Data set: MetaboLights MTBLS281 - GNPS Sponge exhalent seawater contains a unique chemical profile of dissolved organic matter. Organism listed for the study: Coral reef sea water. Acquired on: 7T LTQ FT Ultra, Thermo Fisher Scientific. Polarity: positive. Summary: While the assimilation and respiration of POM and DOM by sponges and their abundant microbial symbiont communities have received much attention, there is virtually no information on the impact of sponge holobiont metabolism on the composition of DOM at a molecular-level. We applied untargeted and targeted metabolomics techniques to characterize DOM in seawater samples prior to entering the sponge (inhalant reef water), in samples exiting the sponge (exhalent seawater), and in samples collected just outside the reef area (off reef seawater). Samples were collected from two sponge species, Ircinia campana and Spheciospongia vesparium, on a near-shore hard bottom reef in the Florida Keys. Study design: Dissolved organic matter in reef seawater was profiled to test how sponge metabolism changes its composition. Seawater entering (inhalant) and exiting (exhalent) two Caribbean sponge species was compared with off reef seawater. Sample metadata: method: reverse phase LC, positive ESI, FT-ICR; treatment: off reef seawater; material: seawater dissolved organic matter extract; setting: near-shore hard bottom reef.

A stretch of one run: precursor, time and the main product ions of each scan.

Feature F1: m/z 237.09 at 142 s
137.1232 <10>
145.9711 <999>
165.0188 <29>
165.9585 <10>
175.0493 <12>
177.1554 <39>
177.9683 <28>
178.9465 <14>
191.0315 <114>
191.9604 <20>
193.0755 <34>
195.1223 <15>
201.1305 <19>
207.0639 <11>
209.0967 <31>
218.1482 <34>
219.0100 <459>
220.1134 <46>
228.1085 <25>

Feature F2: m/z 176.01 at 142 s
75.9305 <59>
80.9555 <38>
85.0180 <29>
85.9809 <62>
100.0093 <30>
108.0520 <46>
115.9878 <48>
117.9615 <49>
118.9597 <95>
125.9973 <72>
129.9517 <168>
131.0979 <40>
133.0161 <84>
134.0949 <161>
135.0349 <37>
136.8290 <44>
140.1750 <98>
143.9141 <68>
146.0816 <55>
147.1488 <78>
147.9319 <293>
148.9860 <58>
153.1185 <55>
156.9637 <58>
157.9499 <999>
159.1170 <262>
165.8951 <64>
176.0125 <302>

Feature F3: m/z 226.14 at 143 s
104.9009 <52>
123.9841 <30>
137.0437 <18>
138.0664 <40>
140.0966 <23>
147.9964 <36>
150.0501 <186>
154.0649 <25>
161.0152 <22>
164.1770 <40>
165.0953 <20>
166.1276 <143>
166.9659 <41>
168.0148 <58>
179.0255 <57>
179.9961 <145>
181.1639 <32>
182.0226 <71>
183.1412 <31>
184.0510 <44>
184.8430 <26>
190.0523 <100>
196.0827 <35>
198.0189 <41>
202.8646 <19>
208.0188 <999>
208.9223 <57>
217.1107 <76>

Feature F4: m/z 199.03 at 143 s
69.0005 <75>
80.8844 <127>
82.9400 <269>
83.8922 <83>
93.0318 <141>
94.9365 <143>
96.9153 <253>
99.8740 <109>
106.9526 <197>
111.0464 <121>
113.9694 <85>
121.0364 <201>
123.0442 <81>
124.9414 <144>
128.1256 <107>
137.0025 <98>
138.0269 <65>
139.0198 <72>
153.0710 <146>
154.9612 <70>
156.0335 <81>
157.8567 <252>
163.1248 <143>
170.9825 <77>
180.0724 <151>
180.9753 <999>
181.9401 <189>
190.1489 <108>

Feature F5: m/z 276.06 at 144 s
159.9527 <64>
176.0171 <49>
180.0409 <42>
185.0729 <47>
190.0973 <60>
198.1053 <84>
200.1648 <56>
202.0466 <90>
204.0929 <52>
205.0725 <43>
212.0406 <45>
214.0182 <146>
215.1404 <43>
216.0530 <858>
217.0446 <58>
229.0121 <50>
230.0923 <277>
231.0777 <181>
232.1913 <201>
233.1308 <47>
240.1529 <162>
246.0424 <69>
247.2044 <52>
248.1399 <80>
257.1576 <393>
258.0693 <999>
259.0434 <167>
267.0238 <122>

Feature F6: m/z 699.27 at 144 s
421.2005 <99>
451.2316 <79>
495.2462 <45>
509.3353 <84>
523.2856 <98>
528.1719 <51>
534.7887 <144>
538.3414 <45>
546.3184 <44>
552.3007 <58>
567.3669 <51>
576.4101 <52>
581.6866 <78>
609.0369 <85>
610.9625 <59>
619.5259 <74>
634.1978 <51>
645.1735 <104>
653.5124 <69>
654.3018 <47>
655.1095 <125>
658.8145 <53>
663.0314 <220>
669.1677 <43>
681.1815 <999>
681.8445 <74>
682.3568 <105>
689.6573 <43>

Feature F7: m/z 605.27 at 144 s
333.1768 <132>
373.0840 <190>
374.2334 <36>
408.1743 <41>
462.1810 <136>
478.1899 <39>
498.2893 <56>
502.0445 <35>
516.1408 <201>
517.3436 <71>
531.5737 <40>
540.8467 <50>
541.8576 <43>
543.3291 <131>
544.2619 <54>
545.3588 <42>
546.3057 <60>
559.2273 <89>
561.1744 <234>
562.2992 <92>
569.1534 <131>
570.0192 <60>
575.4064 <65>
583.4970 <40>
587.1584 <999>
588.1089 <277>
595.4951 <45>
596.3808 <157>

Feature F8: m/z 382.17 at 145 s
179.0870 <20>
252.2357 <22>
275.1444 <18>
278.0723 <24>
292.2166 <39>
293.0445 <20>
294.1337 <26>
296.1884 <17>
308.0479 <31>
309.2734 <18>
310.1339 <37>
317.9765 <42>
320.1422 <101>
321.1870 <32>
322.1681 <67>
323.2080 <32>
336.2308 <125>
337.2081 <71>
338.1832 <185>
339.3160 <23>
346.2623 <109>
347.1190 <27>
350.2735 <21>
354.1663 <59>
364.0814 <999>
365.1462 <317>
372.9571 <27>
382.1683 <125>

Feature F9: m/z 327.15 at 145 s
173.0637 <20>
194.9212 <22>
225.1888 <22>
227.2014 <20>
237.1401 <21>
237.8853 <19>
239.1775 <38>
245.1884 <27>
251.1229 <36>
253.1708 <38>
254.1164 <18>
255.1770 <21>
263.2000 <17>
265.0426 <84>
267.0383 <68>
268.1406 <39>
269.0488 <18>
281.0670 <168>
282.0984 <33>
283.0792 <171>
291.0222 <120>
292.1435 <24>
295.1532 <27>
297.1820 <32>
299.1974 <71>
308.1060 <19>
309.0647 <999>
310.0262 <160>

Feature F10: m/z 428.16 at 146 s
269.0539 <38>
310.2488 <36>
311.0643 <31>
312.2550 <36>
318.1192 <33>
325.2262 <36>
339.0896 <39>
340.1066 <36>
348.3087 <33>
355.2196 <33>
356.1275 <50>
365.1397 <33>
366.0757 <79>
367.0935 <71>
368.1380 <51>
369.2963 <45>
382.1364 <134>
383.2180 <88>
384.1332 <218>
392.1671 <150>
393.0529 <53>
398.1654 <42>
400.1665 <52>
409.2350 <128>
410.0992 <999>
411.0874 <353>
412.2188 <31>
419.0551 <104>

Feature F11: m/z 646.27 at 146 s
445.1009 <55>
455.9659 <82>
471.9432 <143>
521.4482 <72>
528.2012 <87>
552.2130 <63>
561.5748 <58>
566.1354 <94>
570.4188 <77>
583.1424 <54>
584.3212 <189>
585.1589 <71>
586.3153 <94>
587.4413 <65>
597.1920 <59>
601.1134 <98>
602.1868 <200>
603.2185 <84>
610.2109 <143>
614.2467 <67>
624.3416 <62>
627.4810 <141>
628.1661 <999>
629.1396 <174>
630.0580 <62>
636.6113 <95>
637.2228 <61>
638.1096 <67>

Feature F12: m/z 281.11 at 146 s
150.1200 <36>
174.0916 <32>
176.0739 <34>
178.1464 <49>
192.1878 <51>
193.0112 <43>
195.1673 <57>
207.0138 <74>
209.0697 <48>
217.1019 <40>
218.1098 <49>
218.9960 <107>
220.1704 <127>
221.0142 <117>
222.1310 <84>
223.0826 <48>
234.2029 <57>
235.2068 <174>
236.1844 <125>
237.1751 <267>
244.2502 <58>
245.1111 <55>
250.0898 <46>
251.0897 <47>
253.1281 <90>
262.0849 <349>
263.1350 <999>
264.1946 <173>

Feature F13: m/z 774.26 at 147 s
304.0513 <999>
318.1456 <158>
360.0597 <121>
380.1301 <117>
471.4498 <105>
480.1371 <855>
519.8931 <148>
582.6945 <199>
612.1714 <701>
619.4504 <180>
642.3255 <264>
659.4174 <115>
670.8995 <290>
673.3295 <89>
676.6175 <145>
678.8294 <108>
684.2389 <127>
711.1569 <112>
712.2824 <402>
720.6984 <179>
726.0379 <109>
730.1474 <337>
731.1904 <143>
755.2548 <565>
756.0446 <875>
756.5452 <292>
757.2455 <313>
764.5373 <133>

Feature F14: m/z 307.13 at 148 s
168.0279 <37>
177.0360 <81>
178.1301 <77>
203.0836 <103>
204.1068 <45>
218.0784 <51>
243.1965 <51>
244.2082 <54>
245.1526 <130>
246.1454 <70>
247.0785 <81>
248.1878 <81>
260.2515 <56>
261.0660 <103>
262.1550 <168>
263.1692 <164>
264.2210 <59>
270.1898 <49>
271.1143 <85>
272.1512 <41>
276.1863 <43>
277.1985 <102>
278.1526 <65>
279.1546 <72>
288.2026 <269>
289.1490 <999>
290.2002 <236>
298.2953 <42>

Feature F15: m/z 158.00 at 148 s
88.0542 <26>
97.9365 <26>
100.0369 <11>
101.9648 <77>
106.8514 <247>
111.9958 <32>
113.9507 <29>
116.0050 <41>
116.8487 <999>
125.9166 <14>
127.1255 <13>
129.9527 <23>
137.0939 <10>
140.0177 <201>
141.0442 <43>

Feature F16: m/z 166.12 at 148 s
67.9982 <16>
80.9645 <15>
90.9951 <87>
99.0679 <10>
105.0655 <47>
107.0732 <80>
107.9614 <16>
109.0835 <19>
120.0082 <42>
120.9481 <94>
123.1133 <47>
123.9488 <77>
125.0250 <29>
131.0097 <185>
137.0860 <33>
138.0540 <61>
138.9486 <16>
143.1231 <23>
147.9966 <323>
149.0184 <999>
157.1864 <29>

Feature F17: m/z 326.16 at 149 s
194.9208 <26>
226.1342 <37>
236.0995 <31>
236.9751 <26>
238.1325 <52>
245.2083 <24>
252.2087 <45>
253.9883 <39>
262.1420 <30>
264.0883 <122>
265.0040 <31>
266.0709 <132>
267.1334 <53>
268.1422 <46>
269.1366 <84>
270.0844 <43>
280.0699 <183>
281.1606 <41>
282.0918 <202>
290.1664 <127>
291.1155 <42>
295.1330 <27>
296.2187 <31>
298.1708 <39>
306.2001 <28>
308.1108 <999>
309.1830 <221>
317.0877 <48>

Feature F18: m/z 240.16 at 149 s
84.0040 <19>
138.0965 <17>
139.9240 <32>
147.8851 <44>
149.0914 <17>
150.0066 <24>
152.0123 <35>
154.0271 <24>
162.0954 <56>
166.2132 <35>
176.0039 <27>
178.0290 <42>
178.9590 <22>
180.0812 <199>
181.0111 <178>
182.1126 <151>
194.0847 <149>
195.0364 <39>
195.9944 <86>
197.9977 <24>
204.0323 <55>
208.2129 <43>
210.0340 <18>
212.0810 <49>
222.0427 <999>
223.0734 <194>
230.9167 <42>
231.8561 <20>

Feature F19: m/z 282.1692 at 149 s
150.0289 <32>
178.1047 <38>
180.0882 <37>
182.1487 <24>
192.2248 <31>
194.1891 <24>
196.1087 <54>
207.9427 <38>
210.0477 <35>
218.2139 <35>
220.1161 <74>
221.1470 <27>
221.9859 <77>
223.1187 <37>
224.0461 <46>
236.0999 <147>
237.0834 <30>
238.0757 <130>
239.1454 <35>
240.0892 <32>
246.0944 <107>
252.1181 <36>
254.0923 <56>
263.2081 <25>
264.0696 <999>
265.0705 <197>
273.2088 <38>
273.7303 <24>

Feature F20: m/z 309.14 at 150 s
124.1311 <155>
178.1716 <30>
184.1419 <84>
201.9730 <31>
204.1403 <31>
206.0860 <32>
222.0611 <37>
236.0766 <39>
245.0375 <50>
246.0257 <52>
246.9821 <81>
248.1659 <88>
249.0459 <65>
250.1422 <66>
262.1482 <40>
263.0063 <98>
264.1247 <100>
265.1870 <140>
266.1325 <44>
273.0663 <100>
274.1417 <47>
278.0013 <30>
279.1324 <46>
281.2345 <43>
290.0943 <297>
291.1118 <999>
292.0554 <254>
300.0579 <47>

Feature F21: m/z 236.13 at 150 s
133.9123 <10>
136.0055 <12>
148.1799 <12>
150.0968 <24>
152.1350 <11>
161.9876 <14>
162.9816 <27>
171.9645 <16>
174.1077 <28>
175.0331 <16>
176.0330 <103>
177.0757 <25>
178.0549 <27>
180.1407 <16>
190.1550 <90>
191.1259 <18>
192.1596 <82>
193.0948 <11>
193.9393 <26>
200.1469 <34>
201.1226 <10>
204.0999 <15>
206.2564 <12>
208.0143 <38>
218.1048 <546>
219.0970 <45>
221.0912 <25>
236.1282 <999>

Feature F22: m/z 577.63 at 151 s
300.9857 <88>
446.2804 <41>
471.2342 <61>
487.9834 <53>
498.2133 <50>
502.2228 <65>
505.0879 <36>
514.1990 <48>
515.2442 <142>
516.3379 <88>
517.2717 <59>
518.2699 <73>
524.2350 <69>
531.3915 <79>
532.3002 <129>
533.2963 <181>
534.1647 <140>
536.1061 <39>
540.7654 <55>
541.2942 <172>
542.2860 <217>
545.5562 <38>
559.1556 <999>
560.1606 <733>
561.2355 <95>
568.0250 <72>
568.6693 <114>
569.2039 <61>

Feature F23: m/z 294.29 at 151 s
147.1192 <32>
180.1816 <38>
190.1924 <56>
203.9680 <39>
205.1877 <46>
206.1051 <57>
220.1706 <59>
230.1473 <84>
231.0963 <32>
232.1631 <107>
233.0822 <70>
234.1786 <105>
235.1447 <70>
236.1091 <52>
248.1947 <151>
249.2367 <158>
250.1112 <306>
251.1737 <66>
251.9999 <66>
258.1291 <91>
259.1433 <56>
261.9837 <34>
264.0952 <35>
264.9995 <63>
266.0607 <70>
276.1134 <999>
277.0573 <800>
285.3081 <66>

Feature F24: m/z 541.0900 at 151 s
265.0706 <33>
368.0266 <35>
384.9934 <37>
433.9374 <41>
468.8624 <61>
478.1115 <50>
479.1589 <85>
481.1352 <63>
487.3076 <76>
493.0532 <33>
494.0389 <84>
495.1093 <38>
496.1595 <80>
496.9853 <88>
498.2762 <42>
504.1858 <113>
505.1577 <103>
506.1127 <37>
510.3999 <33>
511.0686 <39>
512.3069 <39>
513.1348 <48>
513.9070 <55>
522.1717 <721>
523.0845 <999>
524.1548 <328>
531.6373 <132>
532.2363 <83>

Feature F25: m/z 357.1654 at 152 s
130.0907 <32>
156.0850 <42>
198.1978 <42>
212.1472 <40>
222.1145 <38>
223.1115 <40>
224.2215 <55>
225.1148 <97>
239.0502 <54>
254.1781 <999>
255.1133 <42>
267.1738 <43>
268.2328 <93>
286.1481 <130>
293.1617 <77>
295.2756 <38>
297.2140 <34>
298.1321 <101>
311.0864 <66>
312.1293 <51>
313.0942 <102>
321.1374 <84>
322.0710 <32>
329.2859 <39>
338.1769 <95>
339.0926 <729>
340.1293 <138>
348.2918 <47>

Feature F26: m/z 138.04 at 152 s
66.9923 <21>
67.8950 <28>
68.9539 <148>
80.9435 <20>
81.9427 <50>
95.8841 <699>
96.8984 <150>
97.9819 <85>
106.1115 <15>
110.0295 <161>
113.0007 <44>
119.9841 <999>
120.9758 <53>
124.0736 <24>

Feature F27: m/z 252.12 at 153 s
147.9901 <32>
152.0668 <55>
163.0768 <31>
164.0769 <31>
166.0668 <158>
174.0450 <34>
175.9774 <145>
177.0516 <136>
178.0256 <82>
180.0705 <29>
190.0461 <57>
191.0316 <57>
192.0372 <309>
193.0347 <34>
194.0979 <124>
205.0546 <29>
206.0481 <239>
206.9939 <96>
208.1020 <175>
209.0863 <60>
209.9496 <44>
216.0321 <77>
220.1460 <39>
223.9744 <83>
233.0302 <108>
234.0212 <999>
235.0388 <116>
242.9424 <126>

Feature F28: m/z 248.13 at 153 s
136.1083 <26>
146.0023 <51>
161.9742 <37>
164.0963 <28>
174.0444 <33>
176.1429 <33>
177.0922 <32>
178.2033 <37>
186.1587 <83>
187.1454 <32>
188.0880 <149>
189.0205 <30>
190.0581 <34>
202.0841 <154>
203.0212 <146>
204.0981 <148>
205.1037 <179>
205.9968 <95>
212.2142 <64>
216.1638 <33>
217.9496 <31>
220.0657 <328>
229.0772 <45>
230.1049 <999>
231.0530 <329>
232.2854 <27>
233.1972 <35>
239.2633 <117>

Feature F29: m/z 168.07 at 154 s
70.0318 <11>
92.9632 <11>
96.0824 <21>
97.8934 <41>
108.1126 <34>
108.9727 <24>
110.0943 <80>
110.9919 <10>
111.9532 <61>
122.0409 <40>
123.0292 <11>
123.9285 <54>
125.0440 <27>
125.9348 <999>
126.8996 <17>
133.1233 <47>
135.8690 <19>
138.0349 <38>
139.1664 <21>
140.0130 <107>
141.0709 <19>
149.9364 <651>
151.0825 <59>
158.8788 <18>

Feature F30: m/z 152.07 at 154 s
56.9367 <15>
58.0289 <13>
82.9693 <341>
89.8811 <25>
92.9438 <19>
93.9735 <25>
95.9185 <87>
105.8562 <29>
107.0715 <30>
107.9702 <47>
108.9324 <105>
109.9999 <999>
110.9243 <278>
112.1054 <86>
122.1135 <37>
123.9872 <577>
125.0612 <109>
130.9247 <64>
134.0131 <960>
134.9500 <334>

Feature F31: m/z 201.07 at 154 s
83.9192 <16>
86.0539 <30>
101.0275 <16>
110.8875 <23>
112.0557 <22>
113.9837 <70>
127.0786 <29>
128.9694 <122>
129.9948 <16>
141.0654 <80>
142.0344 <150>
143.1336 <31>
153.0013 <26>
155.0381 <167>
155.9696 <44>
156.9645 <50>
158.1849 <16>
158.9911 <46>
159.9851 <38>
165.1843 <17>
167.9635 <213>
169.0510 <37>
173.1213 <185>
182.0773 <22>
183.0244 <490>
184.0329 <291>
186.0195 <999>
191.9626 <62>

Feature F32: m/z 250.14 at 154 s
138.0056 <30>
159.1419 <25>
160.0172 <42>
161.0893 <25>
163.0397 <37>
164.0576 <92>
173.1931 <26>
174.0463 <27>
176.0964 <26>
178.0754 <39>
188.0298 <67>
188.9751 <43>
190.0029 <65>
190.9468 <25>
192.0677 <44>
193.1499 <32>
203.1250 <25>
204.0306 <139>
205.1941 <59>
206.0728 <155>
207.0706 <53>
208.0835 <35>
214.0912 <72>
220.0465 <55>
222.1577 <63>
232.0742 <999>
233.1483 <170>
240.8502 <64>

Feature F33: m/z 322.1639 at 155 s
208.1500 <24>
218.2701 <41>
230.2212 <34>
232.2294 <37>
235.1046 <25>
236.1164 <28>
242.2203 <29>
248.1424 <58>
250.1326 <30>
258.2129 <62>
260.1077 <142>
261.1649 <49>
262.0561 <108>
263.1296 <48>
268.0772 <27>
276.1396 <169>
277.0884 <52>
278.1423 <182>
279.0606 <28>
286.0708 <110>
287.0280 <31>
290.0294 <29>
292.1507 <38>
294.2016 <49>
304.1596 <999>
305.0901 <282>
312.6794 <42>
313.3502 <59>

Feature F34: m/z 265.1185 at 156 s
105.9380 <27>
122.0653 <27>
161.0538 <35>
164.0180 <25>
166.9770 <37>
179.1160 <68>
191.0676 <50>
193.1334 <29>
203.1615 <76>
204.1111 <25>
205.1002 <70>
206.0153 <45>
217.1488 <30>
219.0292 <158>
220.0401 <58>
221.1629 <175>
223.1185 <47>
229.1462 <70>
229.9216 <33>
234.0656 <27>
235.1426 <58>
237.2633 <109>
242.0366 <42>
246.1991 <27>
247.1202 <999>
248.1030 <236>
255.8140 <36>
265.1192 <409>

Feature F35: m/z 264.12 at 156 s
146.0166 <25>
148.0702 <31>
162.0269 <40>
176.1472 <45>
178.0274 <39>
179.1393 <25>
188.1438 <25>
190.0786 <50>
191.0005 <39>
192.0731 <38>
200.0179 <42>
202.1266 <68>
204.2380 <107>
205.0738 <55>
206.0741 <43>
208.1344 <30>
218.1347 <200>
219.0497 <57>
220.1001 <161>
221.1420 <25>
222.0076 <70>
228.2663 <104>
232.0267 <23>
234.0312 <30>
236.1468 <81>
246.0828 <999>
247.1692 <153>
254.9404 <64>

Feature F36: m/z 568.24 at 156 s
347.0091 <172>
360.1689 <35>
406.9881 <56>
423.4778 <37>
479.2647 <41>
486.1169 <36>
487.2054 <43>
506.3602 <70>
507.1932 <35>
508.9064 <36>
514.9912 <40>
522.2411 <109>
523.2379 <58>
524.3425 <162>
525.2878 <73>
531.1230 <45>
532.0469 <159>
533.2181 <59>
537.8118 <42>
540.2407 <39>
545.4608 <39>
546.1091 <36>
549.2893 <148>
550.1653 <999>
551.0822 <196>
552.6432 <36>
558.8609 <67>
559.6334 <78>

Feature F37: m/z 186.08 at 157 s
59.9494 <27>
85.9151 <14>
96.9406 <13>
98.0343 <53>
100.0394 <76>
110.0540 <15>
111.0777 <13>
112.0119 <35>
114.0220 <20>
115.9163 <22>
124.0626 <22>
125.9936 <153>
127.0401 <47>
128.0982 <25>
133.0563 <13>
137.9556 <56>
140.0545 <97>
140.9782 <22>
142.0412 <56>
143.9327 <188>
149.9738 <50>
151.0527 <52>
154.1204 <24>
155.0224 <16>
158.1189 <71>
168.0135 <999>
169.1134 <41>
177.0330 <25>

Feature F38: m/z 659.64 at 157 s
377.1804 <78>
421.1503 <69>
423.1346 <58>
433.1542 <72>
439.2401 <82>
457.1187 <80>
521.2357 <87>
564.3168 <63>
579.2773 <146>
585.2833 <84>
589.2751 <61>
596.8689 <67>
597.4915 <87>
598.1809 <63>
599.3904 <89>
606.2043 <78>
614.1242 <191>
615.4150 <144>
616.2305 <231>
622.8251 <125>
623.3418 <186>
624.1010 <163>
629.3813 <79>
637.7651 <58>
641.2117 <999>
642.1676 <692>
643.1458 <113>
650.3766 <144>

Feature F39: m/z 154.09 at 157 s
69.9598 <11>
71.9987 <27>
79.8821 <12>
80.9799 <17>
83.0050 <28>
83.9062 <71>
85.9368 <23>
94.0425 <22>
96.0521 <102>
97.9146 <50>
108.0683 <48>
108.9125 <49>
110.0449 <43>
110.9093 <65>
111.9378 <999>
112.9935 <66>
121.9628 <58>
124.1570 <15>
124.9768 <11>
125.9398 <406>
126.9875 <55>
130.8885 <20>
135.9627 <479>
137.0033 <99>
139.1040 <13>

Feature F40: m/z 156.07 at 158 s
57.9103 <29>
60.0123 <27>
69.9778 <13>
71.8920 <34>
84.0516 <17>
85.9740 <22>
95.9832 <61>
97.0287 <22>
97.9451 <20>
99.9962 <16>
109.8993 <212>
110.9735 <25>
111.9818 <15>
113.0395 <27>
113.9830 <999>
114.8953 <20>
123.1309 <12>
123.9843 <158>
126.0152 <13>
128.0200 <262>
133.0655 <16>
137.9777 <673>
138.9992 <96>

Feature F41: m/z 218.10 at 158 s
109.0165 <30>
126.0428 <256>
135.0470 <47>
137.9866 <153>
140.1149 <55>
146.1186 <66>
148.0677 <68>
156.0734 <53>
158.1332 <130>
159.0470 <94>
161.9668 <89>
167.9964 <678>
172.0234 <220>
173.1093 <75>
174.0779 <133>
175.1949 <35>
176.0687 <291>
177.1032 <69>
182.0092 <72>
185.9716 <548>
188.1264 <28>
190.1145 <244>
191.0892 <44>
200.0394 <999>
201.0457 <198>
202.2285 <29>
202.9562 <35>
209.1935 <42>

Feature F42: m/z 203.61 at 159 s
113.0691 <123>
120.8624 <131>
125.9161 <224>
129.0925 <193>
143.0154 <159>
144.0021 <97>
145.1255 <106>
157.0217 <626>
157.9705 <291>
159.0215 <325>
160.1117 <215>
160.9995 <276>
162.1179 <349>
166.9001 <196>
167.9270 <133>
171.9647 <101>
172.9178 <138>
174.1274 <99>
175.0006 <534>
176.0045 <525>
180.1103 <101>
184.9721 <970>
186.0274 <999>
187.1641 <115>
187.9505 <148>
189.1123 <124>
194.1383 <189>
194.9141 <157>

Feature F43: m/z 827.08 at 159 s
362.1466 <104>
416.1252 <78>
425.1419 <85>
554.0086 <100>
568.9958 <88>
594.2388 <82>
595.2719 <119>
648.3518 <77>
669.1679 <118>
691.6588 <75>
707.0637 <79>
710.3250 <88>
715.5118 <230>
721.1986 <77>
723.2719 <121>
763.3593 <160>
764.2349 <127>
769.5012 <110>
779.2219 <99>
782.3805 <251>
783.2440 <187>
787.5497 <77>
791.0138 <125>
793.3895 <79>
805.9396 <120>
808.3323 <827>
809.1345 <999>
810.1475 <170>

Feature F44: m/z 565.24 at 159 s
351.1910 <23>
360.3768 <27>
391.2588 <24>
421.2620 <54>
443.1733 <23>
451.2476 <25>
474.8807 <27>
476.2303 <33>
484.2649 <28>
487.2623 <28>
502.5999 <39>
503.2883 <67>
504.2029 <64>
505.1099 <48>
511.9879 <36>
519.1763 <29>
520.1013 <61>
521.1659 <194>
522.2852 <39>
529.1180 <134>
530.1371 <35>
533.3771 <28>
538.1348 <34>
546.1486 <90>
547.1100 <999>
548.0924 <334>
555.8905 <136>
556.6116 <59>

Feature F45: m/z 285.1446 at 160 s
138.1799 <26>
168.1121 <26>
187.0313 <26>
207.0538 <38>
210.2548 <48>
211.2375 <35>
213.0759 <32>
221.0446 <46>
222.1487 <38>
224.1312 <35>
225.0984 <172>
226.2085 <51>
227.1137 <27>
238.2566 <54>
239.1094 <111>
240.1224 <41>
241.0691 <148>
242.2602 <37>
245.2536 <125>
249.0420 <159>
250.1848 <39>
254.2431 <32>
257.1653 <99>
266.2275 <221>
267.0951 <999>
268.1093 <120>
269.8616 <29>
276.2572 <42>

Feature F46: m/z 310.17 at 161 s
124.0258 <25>
192.1083 <40>
195.1272 <31>
206.0319 <45>
207.1723 <33>
220.0654 <29>
222.2735 <34>
236.2470 <25>
238.2345 <31>
246.1291 <43>
247.1734 <25>
248.1238 <71>
249.1056 <27>
250.1616 <124>
251.0417 <60>
252.0415 <34>
264.1460 <178>
265.1531 <66>
266.1268 <140>
268.0403 <51>
274.1962 <103>
275.1137 <28>
279.2056 <34>
280.1996 <37>
282.1639 <49>
291.1724 <136>
292.1075 <999>
293.1538 <149>

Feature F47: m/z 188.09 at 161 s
60.0225 <35>
73.9612 <35>
83.9088 <50>
87.9374 <28>
100.0495 <48>
101.0169 <45>
106.0251 <56>
109.9004 <42>
111.0770 <38>
114.0312 <46>
114.9456 <34>
118.1029 <85>
125.9989 <239>
127.9747 <181>
129.0203 <57>
137.9539 <34>
142.0776 <294>
143.0355 <40>
143.8905 <58>
144.8864 <54>
145.9527 <130>
146.9693 <31>
152.0256 <65>
155.9166 <98>
160.0428 <82>
169.9879 <999>
171.0510 <101>
178.9378 <151>

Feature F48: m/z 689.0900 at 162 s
336.1422 <59>
336.7411 <66>
346.9120 <54>
444.3182 <53>
495.7240 <71>
515.4205 <81>
543.1232 <61>
544.3105 <61>
580.3079 <54>
591.1174 <112>
607.9985 <55>
614.3550 <81>
615.9511 <102>
625.8704 <96>
627.1130 <151>
628.2513 <77>
634.5555 <59>
643.0369 <104>
644.0571 <248>
645.3233 <247>
652.0994 <153>
652.9438 <121>
653.7471 <64>
667.5510 <60>
670.1726 <859>
671.1190 <999>
672.2477 <69>
679.8665 <58>

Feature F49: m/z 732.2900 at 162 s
346.2309 <106>
377.4120 <63>
378.1905 <173>
407.1955 <74>
491.1227 <58>
508.1013 <78>
531.7639 <61>
557.2584 <58>
573.0233 <155>
616.1603 <64>
652.2480 <139>
656.3047 <73>
658.8119 <69>
668.0838 <72>
670.0530 <101>
678.7388 <132>
686.1172 <112>
687.9456 <162>
688.5673 <57>
693.5254 <75>
695.9735 <199>
697.1327 <134>
709.9127 <105>
714.1639 <999>
715.1301 <319>
715.8503 <81>
722.7596 <171>
723.4172 <84>

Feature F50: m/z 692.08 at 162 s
266.1986 <93>
305.0458 <115>
385.1458 <194>
399.3733 <66>
580.9192 <159>
589.1550 <59>
606.1058 <95>
614.1679 <63>
619.1666 <59>
629.1762 <84>
630.4334 <210>
631.1976 <78>
632.1828 <64>
643.7510 <62>
647.0312 <318>
648.2566 <923>
649.0489 <66>
655.3020 <71>
656.3014 <241>
657.4599 <60>
662.3351 <153>
670.4211 <149>
673.1832 <604>
674.1147 <999>
674.7877 <137>
675.4543 <97>
682.6970 <112>
689.4974 <58>

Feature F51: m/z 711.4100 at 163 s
344.1875 <73>
421.0853 <44>
463.6715 <51>
523.1711 <52>
572.9617 <41>
587.4129 <41>
594.9595 <44>
596.0997 <49>
618.3361 <46>
621.2808 <77>
629.3090 <53>
631.2961 <52>
635.9286 <54>
643.4363 <47>
649.1397 <158>
650.8976 <43>
667.3009 <87>
675.0430 <190>
676.2128 <56>
684.3685 <45>
686.3787 <66>
687.5500 <41>
688.7715 <61>
692.3937 <68>
693.2047 <999>
693.9521 <138>
694.5181 <41>
702.1281 <49>
